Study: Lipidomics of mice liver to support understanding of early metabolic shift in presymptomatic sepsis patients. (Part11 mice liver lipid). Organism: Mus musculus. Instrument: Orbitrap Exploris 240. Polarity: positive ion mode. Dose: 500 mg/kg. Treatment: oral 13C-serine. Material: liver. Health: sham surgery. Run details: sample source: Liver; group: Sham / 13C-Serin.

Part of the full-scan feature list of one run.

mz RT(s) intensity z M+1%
361.366 362 1.6e5 - -
958.509 362 1.5e5 - -
832.487 362 1.4e5 - -
810.503 363 5.9e5 - -
733.801 363 2.1e5 - -
753.060 363 1.4e5 - -
856.584 363 2.9e5 1 69
891.526 363 2.4e5 - -
731.246 363 2.3e5 - -
242.121 363 1.9e5 - -
228.105 363 1.7e5 - -
225.132 363 1.7e5 - -
778.535 364 1.5e6 1 51
702.214 364 7.8e5 1 69
802.536 364 6.3e5 1 59
595.137 364 2.0e5 - -
350.254 364 1.6e5 - -
685.186 365 4.9e5 - -
844.527 365 4.1e5 1 52
686.187 365 3.7e5 - -
794.509 365 3.6e5 - -
687.184 365 2.8e5 - -
811.506 365 2.7e5 - -
820.575 365 2.0e5 - -
723.142 365 1.6e5 - -
818.568 365 1.1e6 - -
274.274 365 3.2e5 - -
614.483 365 2.1e5 - -
730.245 365 2.0e5 - -
288.922 366 4.1e5 - -
840.506 366 2.6e5 - -
796.549 366 2.4e5 - -
418.880 366 1.6e5 - -
890.521 367 2.8e5 - -
438.379 367 2.6e5 - -
738.507 367 1.2e6 1 48
891.277 367 7.0e5 - -
371.101 367 3.1e5 - -
203.086 368 1.2e6 - -
359.028 368 3.2e5 - -
214.918 368 2.7e5 - -
223.064 368 1.6e5 - -
816.213 369 8.5e5 - -
851.166 369 7.2e5 - -
815.214 369 7.2e5 - -
819.573 369 5.6e5 - -
268.978 369 3.1e5 - -
857.202 369 3.1e5 - -
227.449 369 2.6e5 - -
285.009 369 2.2e5 - -
736.372 369 1.8e5 - -
212.816 369 1.8e5 - -
877.261 369 9.2e5 - -
851.145 369 8.2e5 1 72
817.213 369 7.2e5 1 58
864.267 369 6.8e5 1 69
355.070 369 5.7e5 - -
299.062 369 3.7e5 - -
764.546 369 3.2e5 - -
212.565 369 3.0e5 - -
212.560 369 1.6e5 - -
389.397 370 5.1e5 - -
300.145 370 4.7e5 - -
514.395 370 1.7e5 - -
753.054 370 1.8e5 - -
762.507 371 1.3e6 1 53
394.352 371 1.6e5 - -
354.285 371 1.5e5 - -
776.233 372 1.4e5 - -
564.251 374 1.6e5 - -
626.216 374 9.4e5 1 50
790.563 375 1.7e5 - -
694.517 375 1.5e5 - -
519.138 375 1.5e5 - -
751.583 376 5.2e5 1 38
582.473 376 8.1e5 1 34
597.136 376 2.7e5 - -
747.260 376 2.5e5 - -
388.254 376 2.1e5 - -
758.277 376 2.0e5 - -
528.410 376 1.5e5 - -
760.464 376 1.3e5 - -
685.186 377 7.7e5 - -
686.188 377 6.4e5 1 55
996.480 377 2.5e5 - -
470.369 377 1.7e5 - -
770.230 377 1.5e5 - -
992.740 377 1.3e5 - -
744.261 378 7.7e5 1 75
723.143 378 7.7e5 1 61
890.576 378 7.6e5 1 57
707.169 378 3.4e5 1 62
203.081 378 3.1e5 - -
793.560 378 2.3e5 - -
866.523 378 1.1e6 1 45
595.137 378 7.6e5 1 52
801.543 378 3.5e5 2 91
902.520 378 2.8e5 1 76
862.510 378 2.7e5 - -
889.527 378 2.3e5 1 66
